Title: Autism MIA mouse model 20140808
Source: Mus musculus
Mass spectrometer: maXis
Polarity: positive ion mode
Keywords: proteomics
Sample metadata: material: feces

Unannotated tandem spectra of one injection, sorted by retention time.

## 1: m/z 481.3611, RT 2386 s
115.057:6 151.111:7 152.125:7 167.805:7 174.094:6 177.132:6 197.179:6 199.155:12 215.202:6 217.103:6 230.161:6 241.974:7 243.207:6 246.200:6 255.203:6 268.028:6 268.172:9 270.047:7 287.164:6 333.278:6 351.284:6 392.332:7 421.367:6 437.299:6 439.359:19 443.295:8 443.340:6 445.338:6 456.115:7 463.279:11 466.330:7 468.347:8 475.253:6 479.342:52 479.412:9 481.364:100

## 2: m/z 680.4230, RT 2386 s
107.086:10 108.089:11 175.111:15 186.130:11 190.126:11 199.009:10 211.173:12 217.088:10 219.144:10 219.173:10 257.981:14 265.139:13 273.170:10 298.247:10 308.237:11 311.211:10 315.251:13 337.078:10 337.294:16 341.260:11 367.206:11 401.200:12 537.477:25 537.560:15 538.514:10 539.484:11 539.519:10 543.323:11 555.515:10 594.464:10 676.511:12 677.481:38 678.445:11 678.501:17 678.565:11 680.416:100

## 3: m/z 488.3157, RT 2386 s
105.071:28 161.078:28 173.130:27 174.081:32 176.984:27 178.033:28 189.189:34 199.135:31 202.129:31 217.267:27 221.088:28 245.143:30 320.295:30 321.153:32 372.199:28 373.224:30 388.223:30 397.774:27 398.290:38 425.354:28 425.752:27 426.158:27 431.325:28 433.318:27 445.262:35 445.295:46 446.266:28 453.302:28 462.366:34 470.318:27 475.373:27 485.321:33 485.375:74 486.118:38 486.321:69 488.310:100

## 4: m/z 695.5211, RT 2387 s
177.085:20 216.130:18 268.165:17 285.284:17 305.210:19 321.232:17 321.973:24 326.298:19 338.229:19 345.224:20 347.215:20 354.339:17 359.210:17 365.391:17 373.190:21 379.202:22 382.275:17 387.268:21 396.256:17 415.285:19 416.291:21 461.345:17 479.305:16 502.356:18 541.836:22 552.527:23 578.238:17 609.314:16 628.402:17 634.663:19 692.387:18 692.482:32 693.388:27 693.480:55 693.577:24 695.514:100

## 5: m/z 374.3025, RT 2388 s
127.044:16 134.047:16 136.109:19 142.164:14 173.112:9 174.129:28 178.084:19 207.218:17 212.035:23 218.147:10 232.111:18 233.151:17 236.197:16 261.162:26 301.215:16 307.229:27 355.249:24 358.137:29 372.289:27 374.305:100

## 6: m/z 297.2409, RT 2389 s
121.110:5 123.119:5 126.046:5 137.141:6 144.110:2 147.109:5 149.130:6 158.936:4 191.174:5 196.141:4 199.174:6 201.132:5 202.245:4 211.094:4 213.130:2 232.105:6 237.179:3 239.232:4 263.238:11 277.237:4 278.722:6 282.299:2 283.175:4 283.277:5 297.239:100

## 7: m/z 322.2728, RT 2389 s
49.895:8 105.933:1 133.861:10 135.148:10 160.973:6 165.109:9 223.254:4 244.203:7 245.195:7 255.136:6 267.716:6 276.202:8 292.951:7 295.937:4 303.275:6 308.205:5 310.352:6 319.217:8 320.230:24 322.272:100

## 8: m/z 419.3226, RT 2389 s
93.878:9 107.094:10 123.046:11 135.115:9 156.076:12 162.141:9 163.071:21 165.093:16 174.154:11 178.094:13 188.099:13 201.164:13 204.132:10 207.126:10 211.164:11 218.146:18 239.177:11 254.203:9 263.196:13 268.161:12 284.183:9 290.259:12 291.184:11 304.179:10 305.219:10 322.258:11 344.262:9 349.144:10 358.283:13 363.234:13 383.290:11 385.318:13 400.330:10 417.224:13 417.312:18 419.320:100

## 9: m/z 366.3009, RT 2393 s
89.940:43 117.051:30 148.105:35 179.887:24 203.120:24 217.115:34 243.216:37 243.241:29 247.244:34 248.144:26 249.983:28 264.268:100 264.314:24 265.265:74 266.275:26 284.291:27 300.215:25 300.312:25 305.270:27 306.276:61 306.327:24 307.273:31 309.222:31 324.333:26 333.227:26 333.264:24 333.325:31 333.739:26 335.314:25 336.322:29 350.204:26 351.142:26 362.342:24 364.267:28 364.282:36 366.299:26

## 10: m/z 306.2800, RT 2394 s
91.053:19 93.067:11 123.095:6 125.093:12 133.050:12 149.131:12 150.989:7 165.117:10 185.136:12 189.805:9 212.244:12 217.851:2 249.232:9 264.269:9 265.282:14 266.280:12 270.116:4 277.217:21 278.225:14 286.269:10 289.207:8 290.290:11 294.107:8 304.242:9 304.300:100

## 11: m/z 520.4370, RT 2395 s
96.095:15 113.861:15 121.119:14 122.031:14 137.060:85 138.061:15 142.022:17 202.122:26 203.046:16 211.159:15 241.162:17 248.107:17 249.254:31 251.047:14 254.163:14 297.248:16 307.264:14 308.192:14 344.180:17 345.180:14 389.344:100 390.349:38 390.417:15 398.270:15 399.259:15 418.896:17 442.372:15 442.753:20 475.300:15 477.332:60 478.332:28 500.776:14 517.375:83 518.070:15 518.338:21 518.384:23

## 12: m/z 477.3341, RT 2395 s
135.083:95 161.130:86 165.081:64 166.980:56 169.989:51 173.094:52 194.111:73 199.113:67 201.119:54 203.127:58 213.079:53 216.105:62 229.086:48 239.103:57 240.104:58 242.142:48 243.145:57 289.160:69 293.139:51 310.094:59 329.193:49 403.270:58 407.345:53 412.284:52 413.234:63 418.363:51 427.325:48 439.264:58 440.350:58 442.339:58 446.274:60 456.306:53 474.347:100 475.311:86 475.373:52 475.422:63
